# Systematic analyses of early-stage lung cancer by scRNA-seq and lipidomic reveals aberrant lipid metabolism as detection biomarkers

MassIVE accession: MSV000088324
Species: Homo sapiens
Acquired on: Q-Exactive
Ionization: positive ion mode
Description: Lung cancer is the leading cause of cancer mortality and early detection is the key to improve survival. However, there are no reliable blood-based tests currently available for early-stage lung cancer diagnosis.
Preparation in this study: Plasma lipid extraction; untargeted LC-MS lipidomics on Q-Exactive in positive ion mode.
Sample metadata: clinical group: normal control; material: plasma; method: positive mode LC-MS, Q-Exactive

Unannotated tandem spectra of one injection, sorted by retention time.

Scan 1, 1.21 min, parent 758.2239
73.0475;3201 91.0580;7617 167.0552;5957 184.0734;2200 225.0436;3267 239.0952;2561 299.0614;10000 344.9776;2313 359.0280;3818 503.1069;3403

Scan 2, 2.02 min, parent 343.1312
59.0613;10000 301.1413;5151 302.1444;2189

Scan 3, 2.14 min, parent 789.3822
91.9313;385 375.1784;1302 437.1942;10000 438.1969;1652

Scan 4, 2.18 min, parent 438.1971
102.1283;353 303.1209;217 438.1977;10000

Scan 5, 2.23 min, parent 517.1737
59.0612;85 60.0817;121 83.0498;88 102.1283;2505 103.1314;191 119.0863;104 195.0421;367 517.1736;10000

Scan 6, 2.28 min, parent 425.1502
59.0612;475 88.1127;10000 89.1160;829 91.9283;447 425.1493;2625

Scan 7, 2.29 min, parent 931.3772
91.9315;1202 171.9374;588 332.8059;742 381.7735;649 419.0852;593 437.1919;865 495.7296;655 517.1733;10000 518.1769;2539

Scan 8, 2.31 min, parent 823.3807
68.9000;302 91.9288;632 153.8427;414 199.0339;366 409.1753;2365 437.1945;10000 438.1978;1866 656.2437;444 723.4517;397

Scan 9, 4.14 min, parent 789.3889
59.0613;10000 73.0293;328 91.9302;1411 117.1134;411 153.0904;1207 184.0737;314

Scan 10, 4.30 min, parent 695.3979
59.0613;5454 91.9306;316 691.0195;186 695.3931;10000

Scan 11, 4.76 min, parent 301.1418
91.9292;228 93.0582;180 102.0919;364 106.0655;938 205.7938;184 239.8327;145 301.1418;10000

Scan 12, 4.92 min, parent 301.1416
91.9290;1093 91.9348;411 100.0375;215 102.0918;281 106.0656;1270 301.1419;10000

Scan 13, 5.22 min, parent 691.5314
59.0611;453 91.9305;1050 413.2649;1533 487.1857;511 691.5286;10000

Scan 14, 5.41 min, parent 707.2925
85.0644;468 91.9279;1842 91.9338;1376 197.0040;2277 231.8071;483 385.1603;662 684.4286;575 707.2922;10000

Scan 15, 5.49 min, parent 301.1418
89.0600;281 91.9282;378 91.9337;453 102.0916;284 106.0654;474 107.9216;189 140.9167;195 220.9198;214 283.1738;275 301.1417;10000

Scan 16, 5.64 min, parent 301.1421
59.0612;256 91.9277;330 91.9336;447 93.0578;221 102.0921;406 106.0655;412 117.0228;201 127.1562;181 301.1420;10000

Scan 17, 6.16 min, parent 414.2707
57.0344;797 59.0612;943 71.0863;851 75.0450;721 91.0909;478 91.9292;1507 119.0859;965 259.9258;556 301.1406;1099 414.2718;10000

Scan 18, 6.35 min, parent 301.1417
59.0612;234 91.9295;289 102.0916;196 106.0656;380 123.1167;184 148.1750;194 157.0629;159 161.1730;163 276.2312;169 301.1418;10000

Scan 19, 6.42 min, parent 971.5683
75.8723;442 86.0974;770 158.1578;504 184.0739;3271 240.0404;484 285.8617;581 473.2249;511 971.5635;10000

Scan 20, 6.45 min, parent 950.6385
203.1070;1311 259.1696;10000 260.1731;1062

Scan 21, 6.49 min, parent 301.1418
89.9208;149 91.9334;380 94.8964;136 102.0919;327 106.0656;683 169.7945;151 269.1899;154 301.1418;10000

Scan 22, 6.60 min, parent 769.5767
91.9321;829 184.0729;279 308.0884;236 329.2432;1854 330.2467;377 426.3820;227 429.2792;1672 463.3224;1001 679.2426;245 769.5749;10000

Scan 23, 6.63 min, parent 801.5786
91.9317;443 323.2253;2761 341.2369;10000 342.2405;1351 359.2472;3306 397.2635;911 415.2744;862 443.2682;4263 444.2717;490 755.5648;497

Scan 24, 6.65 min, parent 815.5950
91.9333;608 184.0740;891 323.2256;2715 341.2369;10000 342.2402;1078 359.2476;3010 397.2636;818 457.2845;5562 458.2879;481 681.5319;445

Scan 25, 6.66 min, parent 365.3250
88.1127;5132 91.9273;944 91.9326;2214 99.0632;633 365.3235;10000

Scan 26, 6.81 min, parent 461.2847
59.0613;10000 91.9314;1085 138.0007;1611 138.9847;1499 156.0113;1255 178.0269;404 179.0272;895 180.0114;870 197.0389;1534 403.2302;1100

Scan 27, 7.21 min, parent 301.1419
59.0614;155 91.9310;238 102.0920;286 106.0657;668 301.1419;10000

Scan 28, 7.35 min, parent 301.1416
91.9298;311 102.0921;318 106.0657;710 301.1418;10000

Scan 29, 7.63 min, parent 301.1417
65.9293;164 91.9292;339 91.9343;276 93.0579;208 102.0918;197 106.0654;753 121.8350;170 149.0167;191 301.1417;10000

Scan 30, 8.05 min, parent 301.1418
60.0323;138 91.9301;556 102.0919;415 106.0654;428 278.2994;218 301.1415;10000

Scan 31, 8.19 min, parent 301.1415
89.0605;181 91.9306;706 102.0920;320 106.0656;334 301.1418;10000

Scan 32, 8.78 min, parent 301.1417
59.0615;156 91.9279;448 91.9338;424 102.0919;217 106.0659;606 147.0666;225 152.8521;196 301.1417;10000

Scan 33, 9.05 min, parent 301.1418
72.9877;145 91.9336;155 102.0918;213 106.0655;688 201.0100;177 211.2271;186 301.1416;10000

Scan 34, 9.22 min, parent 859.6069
91.9325;644 109.9422;586 181.9651;621 184.0737;4636 358.4044;638 413.2664;10000 414.2679;895 469.3293;9756 842.3726;648

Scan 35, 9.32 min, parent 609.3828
59.0613;10000 91.0582;1394 239.0958;388 285.0106;378 299.0638;389 355.0703;1794

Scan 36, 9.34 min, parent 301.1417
51.0763;175 73.9605;211 91.9299;420 98.9763;225 102.0923;212 106.0657;1262 164.9217;263 301.1418;10000

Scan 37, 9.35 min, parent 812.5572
86.0970;1705 91.9305;405 125.0003;1259 184.0736;10000 617.0253;374 751.6885;357 782.8795;403 783.4337;363 786.9322;437 812.5476;1139

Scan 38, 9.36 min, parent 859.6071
86.0973;754 91.9315;1608 125.1147;621 184.0739;5200 301.1444;825 413.2674;10000 414.2657;1158 469.3301;9941 753.8236;720

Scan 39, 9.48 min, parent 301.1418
63.9402;132 67.0320;139 71.9568;158 90.0983;160 91.9321;318 102.0923;221 106.0655;833 267.8864;193 301.1418;10000

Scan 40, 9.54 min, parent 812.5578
86.0972;1989 125.0004;1049 184.0737;10000 812.5510;387

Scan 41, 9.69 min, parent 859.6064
99.8525;486 184.0740;4512 273.1279;576 301.1424;1078 413.2662;9951 414.2687;775 469.3286;10000 470.3343;1290 543.3278;593 652.9754;624

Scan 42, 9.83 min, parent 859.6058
91.9335;623 184.0741;4241 413.2665;10000 414.2710;1313 469.3301;7944 470.3318;1044 480.6931;589 591.5857;786 704.3483;620

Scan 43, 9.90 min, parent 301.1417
63.9949;134 87.0512;134 91.9282;351 91.9338;352 106.0659;356 137.9226;164 137.9468;149 217.8056;150 301.1418;10000

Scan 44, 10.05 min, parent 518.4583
59.0613;2034 88.1127;10000 89.1161;363

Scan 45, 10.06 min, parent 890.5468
86.0970;1639 125.0000;1188 184.0736;10000 890.5367;1012

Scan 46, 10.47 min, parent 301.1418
91.9328;654 102.0917;245 106.0656;854 113.9028;195 244.1656;235 270.0547;193 301.1417;10000

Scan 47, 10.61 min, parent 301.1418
91.9289;688 91.9343;223 102.9826;151 106.0653;729 116.9862;188 292.0382;170 301.1416;10000

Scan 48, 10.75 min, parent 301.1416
59.0611;187 88.1121;212 91.9277;365 91.9336;605 102.0919;251 106.0655;412 210.7823;190 249.1427;204 301.1418;10000

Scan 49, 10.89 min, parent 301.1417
78.8696;145 102.0920;206 106.0655;690 141.8335;149 219.7953;160 239.7444;171 257.9294;168 278.0659;197 301.1418;10000

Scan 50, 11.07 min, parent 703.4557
75.0887;397 86.0969;834 91.9305;737 129.9608;550 159.1800;402 184.0740;6177 353.3810;486 409.4604;456 519.4048;522 703.4563;10000

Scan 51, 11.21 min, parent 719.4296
79.9374;323 91.9315;1283 113.9832;302 184.0741;576 210.0387;285 265.0334;291 514.9109;320 663.3940;311 683.1567;306 719.4293;10000

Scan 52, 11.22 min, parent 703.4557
74.9310;173 89.0605;253 104.8461;210 184.0736;2957 293.3357;230 520.2711;239 703.4537;10000

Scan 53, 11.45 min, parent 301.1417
91.9311;271 106.0654;578 301.1418;10000

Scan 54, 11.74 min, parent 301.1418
59.0611;143 63.9314;128 106.0656;714 113.9374;189 301.1417;10000

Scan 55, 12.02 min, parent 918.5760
86.0970;2155 91.9326;1552 125.0000;1292 184.0738;10000 918.5673;1332

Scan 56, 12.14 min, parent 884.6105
86.0971;2092 91.9289;3438 184.0738;10000 213.7630;540 826.5685;901 884.6055;5010

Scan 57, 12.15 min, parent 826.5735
60.0816;337 86.0971;1937 125.0003;951 184.0737;10000 185.0773;302 826.5728;1115

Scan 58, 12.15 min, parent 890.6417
86.0972;1827 125.0001;809 184.0737;10000 832.5826;1694 833.5872;538

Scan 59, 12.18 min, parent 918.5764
86.0971;1600 91.9328;1439 125.0006;1194 184.0735;10000 918.5653;961

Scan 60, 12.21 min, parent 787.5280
86.0970;2673 125.0000;1013 180.9575;548 184.0737;10000 185.0766;327 198.9679;1775 216.9786;534 444.2194;1426 462.2312;388 787.5240;1014
